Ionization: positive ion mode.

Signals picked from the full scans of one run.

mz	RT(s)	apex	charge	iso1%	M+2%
885.187	56	6.1e1	-	-	-
109.034	56	5.2e1	-	-	-
631.092	56	4.1e1	-	-	-
784.151	56	3.8e1	-	-	-
926.696	56	2.9e1	-	-	-
514.086	56	7.0e1	-	-	-
322.070	56	6.9e1	-	-	-
268.090	56	6.4e1	-	-	-
152.057	56	6.4e1	-	-	-
614.125	56	5.2e1	-	-	-
133.063	56	4.9e1	-	-	-
115.044	56	4.0e1	-	-	-
475.144	56	3.9e1	-	-	-
428.015	56	3.4e1	-	-	-
189.035	56	3.2e1	-	-	-
106.053	56	2.8e1	-	-	-
264.014	57	8.7e1	-	-	-
381.627	57	7.2e1	-	-	-
645.121	57	5.5e1	-	-	-
739.090	57	5.3e1	-	-	-
381.522	57	4.1e1	-	-	-
485.095	57	3.5e1	-	-	-
157.014	57	3.2e1	-	-	-
805.116	57	7.0e1	-	-	-
396.013	57	3.3e1	-	-	-
382.604	57	2.9e1	-	-	-
1201.134	58	6.3e1	-	-	-
694.993	58	3.7e1	-	-	-
585.059	58	7.8e1	-	-	-
105.112	58	1.6e1	-	-	-
169.010	59	6.2e1	-	-	-
607.045	59	3.2e1	-	-	-
518.973	59	5.5e1	-	-	-
511.080	59	1.8e1	-	-	-
165.055	60	4.6e1	-	-	-
490.139	60	4.3e1	-	-	-
896.987	60	3.6e1	-	-	-
553.018	60	2.3e1	-	-	-
279.029	61	4.3e1	-	-	-
1239.080	61	3.8e1	-	-	-
293.049	61	3.6e1	-	-	-
275.987	61	2.8e1	-	-	-
456.978	61	2.7e1	-	-	-
210.937	61	1.9e1	-	-	-
123.049	62	3.8e1	-	-	-
230.980	62	3.3e1	-	-	-
500.998	62	2.9e1	-	-	-
861.043	62	2.9e1	-	-	-
304.138	62	1.9e1	-	-	-
494.989	63	4.3e1	-	-	-
776.052	63	2.5e1	-	-	-
493.982	63	1.9e1	-	-	-
261.037	63	5.1e1	-	-	-
875.024	63	1.6e1	-	-	-
576.057	63	1.6e1	-	-	-
994.976	63	1.5e1	-	-	-
275.984	64	3.0e1	-	-	-
219.021	64	2.5e1	-	-	-
133.062	64	2.0e1	-	-	-
145.052	64	2.0e1	-	-	-
143.035	64	1.8e1	-	-	-
278.028	64	1.8e1	-	-	-
147.075	65	5.1e1	-	-	-
115.043	68	2.8e1	-	-	-
499.088	68	1.5e1	-	-	-
230.982	69	3.5e1	-	-	-
494.981	69	3.0e1	-	-	-
147.079	70	4.3e1	-	-	-
139.001	71	2.1e1	-	-	-
127.041	72	2.4e1	-	-	-
147.076	72	4.0e1	-	-	-
115.041	72	2.2e1	-	-	-
543.091	73	3.4e1	-	-	-
362.984	74	4.5e1	-	-	-
123.046	74	3.0e1	-	-	-
275.985	74	3.3e1	-	-	-
141.961	74	2.7e1	-	-	-
277.016	75	4.6e1	-	-	-
397.020	75	2.4e1	-	-	-
127.045	76	2.7e1	-	-	-
113.968	77	1.6e1	-	-	-
494.975	77	2.8e1	-	-	-
265.006	77	2.1e1	-	-	-
397.038	77	1.7e1	-	-	-
158.961	78	1.5e1	-	-	-
174.077	78	2.6e1	-	-	-
101.028	79	1.5e1	-	-	-
152.058	79	8.0e1	-	-	-
356.138	79	6.5e1	-	-	-
460.171	79	5.9e1	-	-	-
146.094	80	8.2e1	-	-	-
136.065	80	7.8e1	-	-	-
112.056	80	5.6e1	-	-	-
350.067	80	4.7e1	-	-	-
157.012	80	3.7e1	-	-	-
189.037	80	3.6e1	-	-	-
115.044	80	2.8e1	-	-	-
124.044	80	4.4e1	-	-	-
134.048	80	1.6e1	-	-	-
139.001	81	2.7e1	-	-	-
128.951	82	2.0e1	-	-	-
165.056	83	5.3e1	-	-	-
247.035	84	2.3e1	-	-	-
118.092	85	1.6e1	-	-	-
175.021	85	1.5e1	-	-	-
123.051	86	5.7e1	-	-	-
104.058	86	5.7e1	-	-	-
263.005	86	4.9e1	-	-	-
228.049	87	1.9e1	-	-	-
314.958	87	2.8e1	-	-	-
462.949	89	7.6e1	-	-	-
222.055	89	4.2e1	-	-	-
187.024	89	2.8e1	-	-	-
113.028	90	9.2e1	-	-	-
449.949	90	7.7e1	-	-	-
143.036	90	6.9e1	-	-	-
125.026	90	6.7e1	-	-	-
141.018	90	5.6e1	-	-	-
420.991	90	5.1e1	-	-	-
452.969	90	3.1e1	-	-	-
123.013	90	2.9e1	-	-	-
227.012	90	6.4e1	-	-	-
405.959	90	4.7e1	-	-	-
187.019	90	2.7e1	-	-	-
111.012	91	6.9e1	-	-	-
157.013	91	6.3e1	-	-	-
391.959	91	3.2e1	-	-	-
277.029	91	5.3e1	-	-	-
189.121	91	4.5e1	-	-	-
147.033	91	3.7e1	-	-	-
589.027	91	2.1e1	-	-	-
338.071	92	2.9e1	-	-	-
307.064	92	1.9e1	-	-	-
150.067	92	1.5e1	-	-	-
406.129	92	5.5e1	-	-	-
673.131	92	3.9e1	-	-	-
104.110	92	2.6e1	-	-	-
277.022	93	5.3e1	-	-	-
113.966	94	1.8e1	-	-	-
130.049	95	4.2e1	-	-	-
348.052	95	4.2e1	-	-	-
188.086	95	1.8e1	-	-	-
228.959	98	3.9e1	-	-	-
104.114	101	1.9e1	-	-	-
130.050	101	3.0e1	-	-	-
170.078	101	2.0e1	-	-	-
130.966	104	3.0e1	-	-	-
141.962	106	5.2e1	-	-	-
158.962	108	4.4e1	-	-	-
348.053	108	2.8e1	-	-	-
121.069	108	3.9e1	-	-	-
190.064	108	1.6e1	-	-	-
166.063	109	5.4e1	1	21	-
594.112	109	2.1e1	-	-	-
338.084	109	1.8e1	-	-	-
290.560	109	1.5e1	-	-	-
515.089	109	3.4e1	-	-	-
313.563	109	3.0e1	-	-	-
130.971	109	2.4e1	-	-	-
290.556	109	2.4e1	-	-	-
148.059	109	2.0e1	-	-	-
409.075	109	1.6e1	-	-	-
696.017	110	3.6e1	-	-	-
331.037	110	2.4e1	-	-	-
113.036	110	5.1e1	-	-	-
113.039	111	8.4e1	-	-	-
115.043	111	1.7e1	-	-	-
594.137	111	2.7e1	-	-	-
407.977	112	5.5e1	-	-	-
219.044	112	1.8e1	-	-	-
166.058	113	8.2e1	-	-	-
538.097	113	7.8e1	-	-	-
219.130	113	4.6e1	-	-	-
275.005	113	4.1e1	-	-	-
245.053	113	3.1e1	-	-	-
130.052	113	8.9e1	-	-	-
241.146	113	6.4e1	-	-	-
119.052	113	5.9e1	-	-	-
289.964	113	5.6e1	-	-	-
486.094	113	5.0e1	-	-	-
221.087	113	2.1e1	-	-	-
152.057	114	8.6e1	-	-	-
113.968	114	4.1e1	-	-	-
328.134	114	3.4e1	-	-	-
213.119	114	2.5e1	-	-	-
170.045	115	4.5e1	-	-	-
189.121	115	5.4e1	-	-	-
142.048	115	2.0e1	-	-	-
159.028	116	2.1e1	-	-	-
116.073	116	1.5e1	-	-	-
133.109	117	5.9e1	-	-	-
169.010	117	4.2e1	-	-	-
252.063	117	1.8e1	-	-	-
474.184	117	1.5e1	-	-	-
462.231	118	3.2e1	-	-	-
130.969	118	2.6e1	-	-	-
778.235	118	1.5e1	-	-	-
121.067	119	2.4e1	-	-	-
247.120	119	4.8e1	-	-	-
219.130	120	5.7e1	-	-	-
